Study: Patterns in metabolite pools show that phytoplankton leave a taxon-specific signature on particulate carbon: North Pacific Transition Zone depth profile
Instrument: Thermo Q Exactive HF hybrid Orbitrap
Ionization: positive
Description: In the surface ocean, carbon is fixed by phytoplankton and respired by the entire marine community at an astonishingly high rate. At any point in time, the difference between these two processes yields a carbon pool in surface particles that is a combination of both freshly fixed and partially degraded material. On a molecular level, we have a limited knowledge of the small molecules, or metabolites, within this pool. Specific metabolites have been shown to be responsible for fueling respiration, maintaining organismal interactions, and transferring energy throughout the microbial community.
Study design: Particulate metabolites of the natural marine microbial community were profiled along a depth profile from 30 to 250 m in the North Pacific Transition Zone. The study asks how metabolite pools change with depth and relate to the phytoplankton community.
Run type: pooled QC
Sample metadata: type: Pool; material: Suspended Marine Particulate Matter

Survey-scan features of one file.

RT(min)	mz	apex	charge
4.57	215.106	4.5e4	-
4.57	274.057	3.6e4	-
4.60	216.060	9.3e4	-
4.60	297.181	6.2e4	-
4.60	147.055	3.5e4	-
4.62	85.051	4.5e4	-
4.62	130.134	4.0e4	-
4.62	62.982	3.3e4	-
4.63	210.124	3.4e4	-
4.63	119.061	3.3e4	-
4.63	262.068	3.3e4	-
4.65	219.134	6.8e4	-
4.67	223.977	1.3e5	-
4.67	232.155	7.7e4	-
4.67	154.061	3.6e4	-
4.67	274.057	3.4e4	-
4.67	342.218	3.3e4	-
4.68	169.109	3.7e4	-
4.68	274.274	3.7e4	-
4.68	154.086	3.6e4	-
4.70	120.081	7.1e4	-
4.70	340.123	4.1e4	-
4.70	161.082	3.9e4	-
4.71	285.181	5.5e4	-
4.71	258.109	4.5e4	-
4.71	208.108	4.4e4	-
4.71	242.284	3.6e4	-
4.73	656.754	3.7e4	-
4.74	347.150	1.7e5	-
4.74	119.035	4.4e4	-
4.74	209.103	3.6e4	-
4.74	149.117	3.3e4	-
4.76	357.098	6.6e4	-
4.76	211.300	3.7e4	-
4.76	867.340	3.6e4	-
4.76	243.134	3.4e4	-
4.76	280.169	3.2e4	-
4.76	112.059	3.2e4	-
4.79	386.042	8.2e4	-
4.79	240.171	4.3e4	-
4.79	212.895	3.6e4	-
4.79	148.039	3.4e4	-
4.80	137.059	1.3e5	-
4.80	447.096	3.6e4	-
4.83	269.161	4.5e4	-
4.83	114.055	4.4e4	-
4.83	461.139	3.3e4	-
4.83	113.035	3.3e4	-
4.85	182.081	3.8e4	-
4.86	115.123	3.3e4	-
4.88	198.080	7.7e4	-
4.88	126.055	4.4e4	-
4.88	256.264	4.2e4	-
4.88	319.100	3.7e4	-
4.88	156.113	3.3e4	-
4.88	196.091	3.1e4	-
4.89	397.912	1.5e5	-
4.89	399.912	1.4e5	-
4.89	283.283	8.0e4	-
4.89	314.145	7.0e4	-
4.89	150.085	3.7e4	-
4.89	166.117	3.6e4	-
4.89	206.129	3.5e4	-
4.89	166.109	3.5e4	-
4.91	204.124	4.6e4	-
4.91	299.161	3.8e4	-
4.91	147.931	3.8e4	-
4.91	108.056	3.6e4	-
4.91	106.066	3.3e4	-
4.92	283.165	4.5e4	-
4.92	311.020	4.0e4	-
4.94	174.103	3.9e4	-
4.96	342.218	3.9e4	-
4.96	358.171	3.8e4	-
4.97	196.145	4.3e4	-
4.97	100.051	3.2e4	-
5.02	106.053	3.3e4	-
5.03	124.042	4.9e4	-
5.05	340.123	4.0e4	-
5.05	145.097	3.6e4	-
5.06	114.067	3.2e5	-
5.06	185.165	2.1e5	1
5.06	373.093	1.8e5	-
5.06	339.345	1.3e5	-
5.06	170.081	5.9e4	-
5.06	225.123	3.6e4	-
5.06	366.211	3.2e4	-
5.08	144.077	3.7e4	-
5.08	279.019	3.3e4	-
5.09	174.113	3.3e4	-
5.11	242.113	3.4e4	-
5.15	272.150	3.7e4	-
5.15	242.158	3.3e4	-
5.17	310.129	5.0e4	-
5.17	421.233	3.3e4	-
5.18	275.143	4.6e4	-
5.23	64.065	3.3e4	-
5.24	100.059	4.3e4	-
5.24	183.113	3.4e4	-
5.26	170.048	8.0e4	-
